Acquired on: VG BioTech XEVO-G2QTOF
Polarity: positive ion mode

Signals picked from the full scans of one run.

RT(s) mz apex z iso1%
206 470.231 6.7e2 1 28
206 163.040 4.4e2 - -
206 163.037 2.4e2 - -
234 303.050 3.0e3 - -
234 68.999 2.5e1 - -
235 229.046 1.4e2 - -
251 287.056 2.7e3 - -
251 153.017 2.7e2 - -
251 121.026 9.5e1 - -
263 177.053 1.8e2 - -
271 576.289 1.4e2 - -
271 592.295 2.8e2 - -
271 593.326 4.8e1 - -
272 177.052 1.7e2 - -
277 591.273 5.1e2 - -
277 171.080 3.4e2 - -
277 169.084 3.2e2 - -
277 123.079 1.1e2 - -
278 590.279 2.3e3 1 22
278 572.265 2.8e2 - -
278 404.187 1.3e2 - -
280 576.292 9.6e1 - -
294 135.117 1.2e2 - -
318 151.074 8.1e1 - -
319 125.094 8.4e1 - -
323 125.098 1.9e2 - -
324 585.212 8.2e1 - -
324 107.085 6.4e1 - -
329 169.086 1.9e3 1 11
329 503.265 1.9e3 - -
329 583.222 1.0e3 1 27
329 485.254 9.6e2 1 23
329 413.208 9.1e1 - -
331 547.205 8.5e1 - -
332 450.233 1.1e2 - -
332 584.242 1.1e2 - -
332 585.246 7.6e1 - -
332 585.219 1.8e2 - -
332 403.209 5.7e1 - -
333 503.258 3.8e2 - -
333 504.269 1.0e2 - -
333 125.063 1.0e2 - -
333 529.189 5.1e1 - -
334 107.085 4.7e1 - -
335 170.091 1.1e2 - -
336 125.056 5.8e1 - -
342 169.086 1.3e3 - -
347 107.082 4.6e1 - -
349 109.062 1.2e2 - -
351 125.096 2.2e2 - -
362 169.086 1.4e3 - -
363 281.159 9.9e1 - -
371 549.216 1.6e2 - -
374 551.231 1.5e2 - -
376 169.091 7.1e1 - -
403 169.085 7.2e2 - -
404 423.287 2.9e3 - -
404 159.116 6.8e1 - -
404 125.099 6.3e1 - -
412 155.080 6.6e1 - -
413 265.158 9.0e2 - -
413 171.083 3.0e2 - -
413 125.095 2.4e2 - -
413 107.085 1.6e2 - -
413 183.116 1.5e2 - -
413 415.225 1.2e2 - -
413 131.086 9.9e1 - -
413 237.126 7.9e1 - -
413 155.086 7.7e1 - -
413 145.102 6.2e1 - -
415 469.260 2.5e3 1 37
415 169.086 1.6e3 - -
415 283.170 8.5e2 - -
415 123.079 3.4e2 - -
415 264.147 6.8e1 - -
416 173.131 8.3e1 - -
417 151.072 1.2e2 - -
417 249.124 4.4e1 - -
420 220.118 3.1e1 - -
434 451.246 2.9e2 - -
434 433.238 1.2e2 - -
436 281.150 6.7e1 - -
444 267.173 3.1e2 - -
478 454.264 1.2e2 - -
478 267.178 6.5e1 - -
523 518.312 1.2e2 - -
523 519.326 5.8e1 - -
552 261.218 9.8e1 - -
560 104.105 5.9e1 - -
672 593.275 8.6e3 - -
672 595.282 3.0e3 - -
672 533.256 1.4e3 - -
715 149.930 2.2e2 - -
715 108.902 3.8e1 - -
779 97.969 1.1e2 - -
794 96.961 4.0e1 - -
797 97.972 6.0e1 - -
806 141.957 1.2e2 - -
818 97.969 2.5e2 - -
819 141.957 1.6e2 - -
835 97.968 1.8e2 - -
844 141.959 5.4e1 - -
846 97.966 1.0e2 - -
849 141.958 8.9e1 - -
857 97.968 1.4e2 - -
872 97.970 1.7e2 - -
877 97.969 1.2e2 - -
878 141.961 8.9e1 - -
887 141.955 7.3e1 - -
891 97.970 1.4e2 - -
891 141.961 8.0e1 - -
